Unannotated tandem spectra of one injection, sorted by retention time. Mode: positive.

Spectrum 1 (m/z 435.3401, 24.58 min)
377.305 3.2, 336.224 3.5, 197.117 9.3, 180.110 12.5, 179.107 100.0, 161.095 20.6, 153.071 4.5, 137.092 3.3, 137.064 5.3, 135.116 15.8, 133.101 19.2, 121.065 8.9, 107.084 12.7, 105.075 3.2, 93.069 11.0, 83.047 3.7

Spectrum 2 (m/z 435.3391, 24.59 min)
376.263 3.4, 257.255 3.4, 233.091 3.2, 180.108 14.2, 179.106 100.0, 162.094 3.5, 161.096 27.9, 135.118 8.1, 134.116 4.5, 133.102 5.6, 107.088 14.5, 93.067 7.5

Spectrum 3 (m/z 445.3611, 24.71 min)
427.342 10.0, 417.369 8.3, 307.297 17.9, 289.287 10.0, 217.124 9.1, 193.086 12.8, 179.066 7.3, 175.109 8.9, 165.090 25.5, 165.056 19.6, 163.147 12.1, 152.085 6.5, 151.078 9.9, 149.134 15.8, 149.098 6.6, 139.074 100.0, 137.135 7.4, 136.111 6.8, 135.118 16.8, 125.131 10.1, 125.092 12.2, 123.119 11.1, 121.103 16.0, 111.115 25.5, 111.080 20.5, 109.103 21.6, 107.085 12.7, 97.099 21.8, 95.085 25.2, 93.074 6.8, 85.102 13.1, 83.085 41.3, 82.070 7.3, 81.069 21.6, 71.086 12.9, 69.070 27.6

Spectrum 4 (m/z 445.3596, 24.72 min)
417.377 9.8, 381.359 6.9, 307.297 23.1, 289.288 17.7, 235.154 7.6, 203.134 8.9, 193.085 8.2, 181.151 8.5, 177.158 7.7, 175.150 8.1, 175.111 8.9, 165.091 18.3, 165.053 33.3, 163.147 13.1, 151.077 10.5, 149.133 15.5, 140.079 11.4, 139.076 100.0, 135.120 9.9, 125.132 21.6, 123.118 9.4, 121.106 8.9, 111.117 41.4, 111.080 7.7, 109.102 17.5, 107.087 22.9, 105.068 7.2, 97.101 32.7, 95.084 24.2, 93.071 8.5, 85.108 9.3, 83.086 33.5, 81.068 26.8, 77.047 6.8, 71.085 29.0, 69.069 36.2

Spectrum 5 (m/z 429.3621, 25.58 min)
311.300 4.7, 289.208 6.5, 247.171 5.7, 205.119 7.4, 193.135 5.2, 191.110 13.9, 187.107 4.9, 179.118 5.3, 177.123 5.8, 177.085 9.3, 166.093 10.4, 165.090 100.0, 163.108 19.5, 161.086 4.6, 149.100 4.7, 139.080 5.7, 135.083 5.4, 113.133 6.9, 85.100 12.3, 83.086 7.1, 81.071 6.2, 71.085 12.7

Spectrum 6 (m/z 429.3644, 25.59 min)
429.369 25.6, 373.350 5.3, 261.196 7.4, 219.147 5.9, 205.129 11.7, 193.137 4.6, 192.109 5.1, 191.100 10.4, 188.128 4.9, 177.089 9.1, 175.114 6.6, 173.144 5.3, 173.093 5.3, 166.096 16.3, 165.090 100.0, 164.135 4.9, 163.106 12.9, 150.094 6.5, 149.095 7.8, 139.077 4.9, 125.142 4.6, 97.101 4.3, 85.098 9.1, 71.085 9.8, 57.071 4.3

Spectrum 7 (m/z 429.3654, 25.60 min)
355.390 4.7, 317.281 6.4, 317.239 4.6, 289.217 6.5, 275.215 6.1, 261.176 5.0, 247.168 11.1, 233.150 8.2, 219.134 12.4, 205.121 20.5, 191.104 25.0, 189.205 6.4, 177.089 12.4, 175.114 7.7, 166.092 15.8, 165.090 100.0, 164.114 5.4, 163.110 17.8, 151.092 5.5, 149.096 6.8, 85.097 8.2, 71.085 11.6

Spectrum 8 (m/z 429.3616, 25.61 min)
429.367 19.2, 411.362 4.3, 373.304 4.3, 317.247 4.4, 290.223 3.8, 289.207 4.4, 275.212 4.9, 261.189 3.6, 247.201 6.2, 233.163 5.3, 229.152 5.1, 220.147 4.0, 219.136 4.1, 205.124 15.6, 201.136 3.6, 191.107 25.3, 185.125 4.3, 177.116 10.2, 177.095 6.3, 175.106 10.0, 171.159 4.0, 166.093 9.9, 165.091 100.0, 163.113 10.3, 149.098 7.3, 97.100 6.0, 85.099 5.1, 71.085 10.4

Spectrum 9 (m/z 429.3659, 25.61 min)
429.372 17.6, 373.361 4.1, 303.229 9.3, 275.215 5.3, 247.167 5.5, 233.148 5.2, 219.139 11.4, 205.122 18.2, 191.106 9.4, 179.108 6.3, 177.088 12.3, 175.109 4.6, 166.090 18.8, 165.092 100.0, 163.109 16.1, 149.096 4.4, 139.118 4.6, 85.102 4.7, 81.071 8.2, 71.086 9.2

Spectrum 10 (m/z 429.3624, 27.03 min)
411.353 3.5, 350.840 6.6, 289.221 4.2, 261.191 3.9, 233.152 8.3, 219.142 10.6, 217.156 4.0, 206.120 4.0, 205.122 5.3, 191.106 12.8, 187.105 5.2, 177.086 6.1, 175.111 5.0, 173.127 4.9, 166.094 5.4, 165.091 100.0, 164.085 3.8, 163.113 19.2, 149.098 7.6, 139.072 5.7, 111.114 5.6, 109.102 7.2, 95.082 6.4, 81.074 7.1, 71.085 4.8

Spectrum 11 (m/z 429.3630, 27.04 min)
411.382 4.9, 303.219 4.6, 290.211 4.0, 275.203 10.6, 247.167 5.0, 233.152 13.4, 221.189 5.4, 219.176 7.4, 219.139 11.4, 205.125 10.1, 201.164 4.0, 201.120 7.3, 191.105 11.8, 179.110 4.2, 177.093 12.2, 175.121 5.5, 173.131 4.2, 166.094 13.0, 165.090 100.0, 164.087 5.1, 163.112 25.6, 149.094 10.7, 137.121 9.3, 135.088 5.9, 123.077 7.4, 113.131 4.6, 99.086 4.7, 85.102 6.0, 83.089 4.4, 81.070 5.4, 71.085 10.9

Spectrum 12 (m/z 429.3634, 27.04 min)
411.367 5.0, 317.253 3.7, 303.226 5.3, 289.230 7.7, 275.203 5.6, 272.226 3.3, 261.181 5.1, 247.173 8.4, 233.153 7.2, 229.165 5.1, 220.148 3.6, 219.139 14.0, 215.140 3.9, 206.124 5.8, 205.214 3.2, 205.122 16.5, 192.105 3.9, 191.110 17.3, 177.090 14.0, 176.112 3.7, 175.112 4.2, 166.095 8.2, 165.090 100.0, 164.110 4.4, 163.111 30.9, 149.095 9.3, 145.097 3.0, 139.076 3.6, 137.095 6.6, 97.098 7.5, 95.082 4.0, 86.103 3.6, 85.102 9.4, 83.084 3.7, 81.071 4.3, 71.086 9.7

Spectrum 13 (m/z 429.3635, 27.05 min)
411.377 5.2, 401.337 3.1, 345.272 3.3, 317.242 4.2, 303.271 3.0, 303.227 3.9, 275.194 3.8, 247.165 3.6, 233.159 5.8, 219.139 4.6, 205.122 17.9, 201.129 7.3, 192.115 3.8, 191.150 3.8, 191.109 12.7, 177.133 6.3, 177.090 12.7, 175.113 6.7, 166.093 11.1, 165.091 100.0, 164.116 4.0, 164.088 3.5, 163.110 17.7, 149.131 3.1, 149.094 6.3, 135.087 3.9, 111.116 3.7, 95.081 5.0, 85.102 7.6, 83.087 4.0, 71.086 8.0

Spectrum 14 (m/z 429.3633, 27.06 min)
303.224 3.5, 289.209 4.2, 275.196 5.4, 233.160 4.8, 219.137 9.0, 205.124 16.5, 201.125 4.2, 191.105 10.5, 178.093 3.9, 177.088 11.3, 175.112 7.2, 166.095 9.5, 165.092 100.0, 163.113 15.3, 149.095 7.8, 109.100 4.2, 97.101 3.7, 95.087 4.6, 85.100 5.3, 83.085 3.7, 81.069 4.9, 71.085 5.1

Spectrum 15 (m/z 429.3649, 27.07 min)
429.369 28.5, 303.234 3.2, 289.209 4.6, 233.153 9.7, 219.146 7.3, 205.121 14.4, 201.162 3.4, 201.126 4.0, 191.105 13.3, 190.129 3.7, 177.093 9.3, 175.114 4.7, 173.133 3.9, 166.095 13.0, 165.091 100.0, 164.113 3.9, 163.112 20.7, 149.099 7.3, 109.101 3.1, 95.085 3.4, 85.101 7.6, 71.086 9.6

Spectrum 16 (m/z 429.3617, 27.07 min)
317.237 3.5, 303.231 3.3, 289.229 4.3, 275.196 3.5, 247.175 3.7, 233.161 4.4, 219.142 5.9, 205.124 22.4, 191.111 12.9, 187.117 3.1, 177.093 11.2, 166.091 11.8, 165.090 100.0, 163.111 17.4, 149.093 7.0, 139.073 3.7, 123.116 3.1, 95.087 6.4, 85.102 4.1, 71.085 7.7, 69.068 3.2

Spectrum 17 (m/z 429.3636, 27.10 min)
411.360 3.7, 303.227 3.0, 289.217 5.0, 247.166 3.5, 233.154 6.0, 219.137 13.9, 215.143 4.1, 205.122 15.3, 201.125 5.0, 191.110 9.2, 189.123 3.7, 177.091 13.6, 175.108 3.5, 166.093 13.0, 165.091 100.0, 164.086 3.5, 163.111 16.4, 149.092 5.6, 109.101 6.0, 95.086 6.9, 85.101 10.5, 81.072 5.5, 71.088 8.9

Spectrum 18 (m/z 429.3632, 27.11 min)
317.247 3.0, 233.152 6.2, 219.135 14.0, 205.123 10.1, 191.104 11.3, 177.089 9.8, 175.111 6.1, 166.093 11.9, 165.090 100.0, 163.112 19.8, 149.095 11.1, 95.083 3.3, 85.101 11.3, 71.085 5.2

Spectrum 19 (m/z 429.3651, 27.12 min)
429.371 23.4, 411.356 3.6, 331.259 3.6, 317.252 3.1, 303.240 5.2, 289.221 6.2, 275.199 3.2, 261.184 3.1, 247.169 5.7, 233.154 7.3, 219.140 9.2, 205.124 15.6, 201.123 6.4, 191.107 13.2, 189.127 4.7, 177.094 9.1, 176.107 3.4, 175.112 4.8, 166.092 17.6, 165.092 100.0, 164.082 4.7, 163.114 19.5, 149.094 8.0, 139.070 3.5, 137.101 5.8, 123.117 3.3, 111.116 3.1, 109.101 3.5, 95.083 6.0, 85.104 5.7, 83.085 4.4, 81.069 3.9, 72.089 3.9, 71.084 10.2

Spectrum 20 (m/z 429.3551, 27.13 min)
401.349 3.8, 373.303 3.8, 317.241 4.0, 275.201 3.4, 247.172 5.9, 233.154 6.7, 219.135 6.2, 215.145 4.0, 205.118 12.9, 192.113 3.6, 191.108 13.6, 177.088 11.8, 175.112 6.7, 166.096 7.4, 165.091 100.0, 164.084 4.9, 163.109 15.5, 149.098 7.6, 123.122 3.8, 95.084 8.7, 85.100 9.7, 71.085 12.5

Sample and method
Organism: Eremophila calorhabdos
Mass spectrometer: micrOTOF-Q II
Setting: eremean
Phylogenetic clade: h14
Material: leaf extract
Dataset: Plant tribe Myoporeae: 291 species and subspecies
